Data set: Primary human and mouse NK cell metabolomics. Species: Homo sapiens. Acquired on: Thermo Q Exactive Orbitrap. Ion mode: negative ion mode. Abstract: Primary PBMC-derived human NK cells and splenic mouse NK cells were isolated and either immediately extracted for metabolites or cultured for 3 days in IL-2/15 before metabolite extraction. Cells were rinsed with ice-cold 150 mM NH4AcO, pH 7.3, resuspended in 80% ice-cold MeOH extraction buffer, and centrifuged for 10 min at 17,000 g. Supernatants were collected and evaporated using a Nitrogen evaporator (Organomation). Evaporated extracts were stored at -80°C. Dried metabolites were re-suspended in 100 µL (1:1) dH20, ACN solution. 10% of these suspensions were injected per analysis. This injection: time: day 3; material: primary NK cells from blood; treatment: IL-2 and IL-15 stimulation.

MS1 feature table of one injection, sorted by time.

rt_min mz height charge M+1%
5.32 268.070 1.3e4 - -
5.32 110.034 1.0e4 - -
5.32 188.055 9.8e3 - -
5.32 172.060 9.5e3 - -
5.32 189.002 9.1e3 - -
5.37 243.061 1.5e5 1 9
5.37 228.930 5.9e4 - -
5.37 281.111 2.9e4 - -
5.37 320.894 2.4e4 - -
5.37 146.080 1.6e4 - -
5.37 241.118 1.6e4 - -
5.37 417.973 1.2e4 - -
5.37 255.038 1.1e4 - -
5.37 244.904 1.1e4 - -
5.37 158.044 9.4e3 - -
5.37 169.052 9.3e3 - -
5.37 199.132 7.8e3 - -
5.43 154.946 1.9e5 - -
5.43 113.034 5.7e4 - -
5.43 122.974 5.2e4 - -
5.43 294.992 4.9e4 - -
5.43 157.024 4.5e4 - -
5.43 150.039 4.0e4 - -
5.43 272.017 4.0e4 - -
5.43 162.959 3.5e4 - -
5.43 192.051 2.4e4 - -
5.43 140.976 2.3e4 - -
5.43 395.088 2.3e4 - -
5.43 156.942 2.2e4 - -
5.43 459.163 2.1e4 - -
5.43 294.902 1.9e4 - -
5.43 392.029 1.6e4 - -
5.43 255.086 1.5e4 - -
5.43 267.095 1.4e4 - -
5.43 293.113 1.3e4 - -
5.43 297.151 1.3e4 - -
5.43 470.006 1.2e4 - -
5.43 107.023 1.1e4 - -
5.43 166.064 1.0e4 - -
5.43 235.132 9.0e3 - -
